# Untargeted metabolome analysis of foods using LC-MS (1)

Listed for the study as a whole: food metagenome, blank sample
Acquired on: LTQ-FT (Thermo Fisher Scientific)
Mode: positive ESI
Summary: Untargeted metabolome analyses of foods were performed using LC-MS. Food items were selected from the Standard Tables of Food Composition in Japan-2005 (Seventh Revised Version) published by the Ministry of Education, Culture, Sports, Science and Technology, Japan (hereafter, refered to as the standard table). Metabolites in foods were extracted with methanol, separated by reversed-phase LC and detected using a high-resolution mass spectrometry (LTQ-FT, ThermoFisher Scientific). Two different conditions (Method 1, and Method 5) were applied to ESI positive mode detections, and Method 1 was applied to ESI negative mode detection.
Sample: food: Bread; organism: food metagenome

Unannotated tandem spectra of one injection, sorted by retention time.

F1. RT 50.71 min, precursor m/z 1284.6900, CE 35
[447.379, 10]
[512.237, 14]
[617.818, 18]
[670.632, 15]
[795.556, 26]
[824.398, 12]
[850.738, 40]
[927.642, 26]
[947.821, 31]
[1083.082, 45]
[1136.724, 10]
[1179.646, 21]
[1184.037, 31]
[1218.592, 15]
[1236.854, 7]
[1261.779, 14]
[1262.701, 15]
[1265.790, 100]
[1266.768, 18]

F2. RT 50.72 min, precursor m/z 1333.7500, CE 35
[607.894, 22]
[638.613, 29]
[648.193, 52]
[671.213, 84]
[736.546, 62]
[968.502, 15]
[980.530, 78]
[1019.610, 50]
[1112.354, 63]
[1233.864, 26]
[1251.778, 87]
[1265.228, 27]
[1311.367, 100]
[1316.379, 78]

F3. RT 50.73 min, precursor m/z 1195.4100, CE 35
[455.374, 26]
[463.223, 9]
[469.439, 12]
[501.144, 10]
[554.161, 13]
[600.246, 25]
[615.400, 15]
[618.668, 48]
[625.271, 12]
[712.075, 29]
[842.596, 8]
[906.118, 30]
[927.549, 25]
[937.785, 29]
[944.704, 21]
[951.461, 12]
[976.923, 23]
[1051.667, 59]
[1058.718, 45]
[1062.952, 55]
[1107.496, 95]
[1117.882, 11]
[1152.950, 17]
[1177.489, 100]
[1178.489, 41]

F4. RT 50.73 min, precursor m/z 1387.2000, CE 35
[711.300, 23]
[800.504, 26]
[858.667, 52]
[900.602, 12]
[910.400, 25]
[981.354, 75]
[1046.523, 41]
[1272.910, 50]
[1306.499, 18]
[1369.133, 100]

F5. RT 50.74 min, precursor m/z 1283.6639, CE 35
[464.624, 39]
[664.910, 40]
[817.887, 47]
[1176.567, 33]
[1183.650, 35]
[1234.230, 100]

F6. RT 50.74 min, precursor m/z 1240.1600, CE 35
[485.136, 22]
[516.556, 30]
[584.388, 34]
[626.076, 34]
[659.306, 92]
[781.398, 37]
[824.596, 37]
[915.646, 22]
[980.715, 15]
[996.683, 29]
[1022.359, 18]
[1092.601, 62]
[1113.150, 66]
[1125.239, 14]
[1126.600, 17]
[1134.743, 100]
[1140.956, 64]
[1156.724, 23]
[1172.986, 39]
[1175.764, 99]
[1194.971, 28]
[1197.973, 14]
[1212.097, 36]
[1212.911, 11]
[1221.629, 76]

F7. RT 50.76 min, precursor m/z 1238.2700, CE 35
[512.849, 23]
[564.489, 23]
[615.078, 35]
[645.853, 33]
[650.959, 28]
[673.435, 82]
[713.239, 38]
[778.625, 47]
[789.725, 26]
[824.497, 80]
[825.701, 38]
[827.214, 42]
[837.341, 24]
[838.279, 54]
[847.939, 30]
[874.298, 33]
[875.850, 31]
[888.672, 81]
[908.246, 82]
[926.822, 35]
[931.408, 32]
[938.987, 85]
[940.708, 40]
[944.690, 74]
[951.548, 27]
[974.496, 67]
[1002.398, 47]
[1039.948, 72]
[1056.978, 47]
[1067.044, 100]
[1090.536, 30]
[1094.839, 58]
[1110.639, 24]
[1123.774, 50]
[1130.869, 64]
[1166.971, 28]

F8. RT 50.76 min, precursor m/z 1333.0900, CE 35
[663.446, 33]
[833.413, 36]
[1138.664, 100]
[1188.099, 71]
[1201.004, 18]
[1222.918, 17]
[1298.974, 37]

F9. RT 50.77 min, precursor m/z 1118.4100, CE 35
[477.585, 20]
[491.933, 15]
[679.554, 9]
[824.651, 40]
[951.077, 7]
[953.643, 29]
[959.698, 31]
[964.414, 10]
[966.560, 18]
[969.846, 19]
[977.443, 25]
[991.642, 21]
[997.941, 23]
[998.822, 13]
[1006.284, 16]
[1027.690, 41]
[1038.408, 58]
[1040.190, 26]
[1050.665, 16]
[1082.586, 31]
[1086.083, 100]
[1086.698, 27]
[1087.626, 30]
[1094.083, 66]
[1094.969, 50]
[1099.594, 15]
[1101.148, 64]
[1103.573, 44]
[1108.637, 42]

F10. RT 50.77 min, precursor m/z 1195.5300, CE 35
[396.376, 31]
[412.335, 17]
[466.099, 13]
[466.942, 18]
[533.466, 35]
[694.211, 15]
[714.535, 10]
[724.303, 5]
[783.382, 8]
[804.242, 7]
[825.415, 8]
[842.276, 7]
[879.491, 18]
[921.818, 24]
[923.351, 26]
[951.462, 100]
[952.590, 21]
[976.635, 16]
[985.377, 30]
[1067.740, 13]
[1080.979, 19]
[1113.325, 67]
[1158.192, 14]
[1160.234, 10]
[1167.472, 48]
[1171.085, 23]
[1177.349, 92]
[1178.861, 16]

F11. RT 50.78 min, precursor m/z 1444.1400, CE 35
[599.534, 27]
[644.988, 100]
[956.361, 66]
[977.331, 27]
[1181.525, 62]
[1228.016, 88]
[1413.823, 68]
[1415.841, 93]

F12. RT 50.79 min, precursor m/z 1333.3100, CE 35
[592.841, 20]
[912.325, 21]
[936.277, 10]
[973.222, 4]
[1017.591, 65]
[1130.799, 35]
[1149.726, 60]
[1201.611, 82]
[1280.963, 100]
[1316.730, 29]
